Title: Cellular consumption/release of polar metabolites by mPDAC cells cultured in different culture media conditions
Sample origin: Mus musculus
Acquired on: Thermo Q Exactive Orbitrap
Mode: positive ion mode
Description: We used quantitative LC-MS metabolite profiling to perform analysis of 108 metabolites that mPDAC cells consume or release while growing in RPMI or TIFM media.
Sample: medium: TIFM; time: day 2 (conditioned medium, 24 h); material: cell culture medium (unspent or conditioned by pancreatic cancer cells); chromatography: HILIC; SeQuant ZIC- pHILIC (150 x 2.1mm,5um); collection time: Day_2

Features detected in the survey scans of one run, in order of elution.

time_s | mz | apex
776 | 301.950 | 4.0e4
777 | 210.090 | 6.0e5
777 | 133.102 | 5.8e5
777 | 133.111 | 3.0e5
777 | 204.124 | 2.3e5
777 | 138.109 | 1.7e5
777 | 211.075 | 1.5e5
777 | 400.245 | 1.4e5
777 | 145.098 | 1.3e5
777 | 161.097 | 1.3e5
777 | 177.087 | 1.1e5
777 | 200.165 | 1.0e5
777 | 433.242 | 9.3e4
777 | 190.050 | 6.9e4
777 | 340.972 | 6.8e4
777 | 438.380 | 6.5e4
777 | 138.092 | 6.4e4
777 | 523.459 | 5.7e4
777 | 369.088 | 4.8e4
777 | 250.890 | 4.7e4
777 | 668.584 | 4.4e4
777 | 291.273 | 4.1e4
777 | 261.020 | 4.1e4
778 | 228.197 | 5.6e5
778 | 212.140 | 2.1e5
778 | 159.501 | 1.3e5
778 | 130.108 | 1.3e5
778 | 865.313 | 6.6e4
778 | 131.163 | 6.6e4
778 | 318.301 | 6.4e4
778 | 391.071 | 6.3e4
778 | 214.181 | 6.1e4
778 | 240.171 | 5.8e4
778 | 278.212 | 5.7e4
778 | 245.150 | 5.2e4
778 | 166.087 | 5.0e4
778 | 186.113 | 4.6e4
778 | 188.445 | 4.4e4
778 | 92.482 | 4.3e4
779 | 70.065 | 9.1e5
779 | 137.111 | 7.4e5
779 | 274.275 | 2.3e5
779 | 344.186 | 2.2e5
779 | 74.079 | 1.8e5
779 | 165.114 | 1.6e5
779 | 424.033 | 1.0e5
779 | 638.020 | 1.0e5
779 | 170.118 | 9.2e4
779 | 182.079 | 8.3e4
779 | 294.207 | 8.0e4
779 | 275.039 | 7.7e4
779 | 213.095 | 6.7e4
779 | 440.386 | 6.3e4
779 | 136.062 | 5.8e4
779 | 216.124 | 4.8e4
779 | 149.060 | 4.8e4
779 | 437.021 | 4.7e4
779 | 232.649 | 4.7e4
779 | 245.196 | 4.6e4
779 | 469.816 | 4.5e4
779 | 264.964 | 4.1e4
779 | 162.562 | 4.1e4
779 | 115.618 | 4.0e4
779 | 149.337 | 3.9e4
781 | 135.085 | 8.5e5
781 | 120.104 | 7.2e5
781 | 139.111 | 1.7e5
781 | 135.587 | 1.5e5
781 | 140.119 | 1.3e5
781 | 331.134 | 9.1e4
781 | 238.200 | 7.0e4
781 | 753.787 | 6.6e4
781 | 97.076 | 6.3e4
781 | 175.054 | 5.8e4
781 | 151.016 | 5.7e4
781 | 297.021 | 5.4e4
781 | 294.446 | 5.1e4
781 | 330.203 | 5.0e4
781 | 144.157 | 4.7e4
781 | 256.782 | 4.6e4
781 | 119.329 | 4.2e4
781 | 163.116 | 4.0e4
782 | 133.103 | 8.1e5
782 | 265.188 | 4.0e5
782 | 138.120 | 1.7e5
782 | 270.205 | 1.3e5
782 | 384.323 | 1.2e5
782 | 116.075 | 9.0e4
782 | 200.129 | 9.0e4
782 | 662.510 | 6.8e4
782 | 196.081 | 6.1e4
782 | 246.157 | 6.0e4
782 | 392.289 | 5.4e4
782 | 419.316 | 5.4e4
782 | 216.328 | 5.3e4
782 | 138.098 | 5.2e4
782 | 252.064 | 4.0e4
782 | 384.584 | 3.9e4
782 | 388.255 | 3.9e4
783 | 134.095 | 6.7e5
783 | 177.062 | 4.3e5
783 | 133.104 | 3.5e5
783 | 133.113 | 3.1e5
783 | 133.081 | 2.8e5
783 | 230.140 | 1.1e5
783 | 116.075 | 7.6e4
783 | 164.092 | 6.5e4
783 | 344.229 | 5.9e4
783 | 131.082 | 5.6e4
783 | 139.121 | 5.1e4
783 | 118.075 | 4.8e4
783 | 341.047 | 4.7e4
783 | 246.207 | 4.2e4
783 | 122.097 | 4.2e4
783 | 139.087 | 3.9e4
784 | 133.093 | 8.7e5
784 | 134.103 | 2.3e5
784 | 155.079 | 2.3e5
784 | 138.109 | 1.8e5
784 | 217.054 | 1.4e5
784 | 116.067 | 9.1e4
784 | 136.105 | 8.0e4
784 | 160.181 | 7.9e4
784 | 138.122 | 7.1e4
784 | 283.026 | 6.2e4
784 | 394.354 | 6.1e4
784 | 350.416 | 5.8e4
784 | 215.103 | 4.8e4
784 | 256.176 | 4.7e4
784 | 163.076 | 4.4e4
784 | 128.350 | 4.2e4
784 | 261.161 | 4.2e4
784 | 158.118 | 4.2e4
784 | 128.709 | 4.0e4
784 | 184.731 | 4.0e4
785 | 133.110 | 2.6e5
785 | 133.087 | 1.6e5
785 | 156.139 | 8.4e4
785 | 309.152 | 7.4e4
785 | 89.071 | 5.9e4
785 | 271.364 | 5.4e4
785 | 413.053 | 4.6e4
785 | 586.857 | 4.6e4
785 | 192.272 | 4.3e4
785 | 258.182 | 4.2e4
787 | 133.115 | 2.0e5
787 | 138.120 | 1.7e5
787 | 424.009 | 1.3e5
787 | 133.117 | 1.3e5
787 | 160.097 | 1.1e5
787 | 212.085 | 1.1e5
787 | 252.145 | 6.8e4
787 | 138.130 | 6.1e4
787 | 159.561 | 6.1e4
787 | 292.016 | 5.9e4
787 | 416.216 | 5.3e4
787 | 208.134 | 4.5e4
787 | 156.102 | 4.0e4
787 | 680.480 | 3.9e4
788 | 262.145 | 9.2e4
788 | 116.084 | 6.1e4
788 | 335.015 | 5.9e4
788 | 133.061 | 5.8e4
788 | 228.233 | 5.5e4
788 | 283.166 | 5.2e4
788 | 213.124 | 5.0e4
788 | 135.098 | 4.3e4
789 | 298.220 | 1.7e5
789 | 85.051 | 5.2e4
789 | 164.137 | 5.0e4
789 | 192.160 | 4.8e4
789 | 211.170 | 4.2e4
789 | 184.109 | 4.1e4
789 | 256.176 | 4.1e4
790 | 186.113 | 5.3e4
790 | 103.956 | 4.7e4
790 | 268.105 | 4.6e4
790 | 201.113 | 4.3e4
791 | 226.181 | 1.2e5
791 | 159.506 | 8.2e4
791 | 183.975 | 6.0e4
791 | 181.134 | 4.7e4
791 | 100.087 | 4.6e4
791 | 128.082 | 4.5e4
791 | 468.391 | 4.3e4
791 | 250.192 | 4.2e4
793 | 391.961 | 4.4e4
794 | 120.104 | 3.8e5
794 | 220.926 | 6.4e4
794 | 188.445 | 4.0e4
794 | 402.877 | 4.0e4
795 | 189.135 | 2.0e5
795 | 438.150 | 1.5e5
795 | 229.131 | 6.6e4
795 | 144.604 | 6.5e4
795 | 145.986 | 6.2e4
795 | 137.984 | 4.4e4
796 | 144.102 | 3.9e5
796 | 164.930 | 1.2e5
796 | 224.129 | 6.9e4
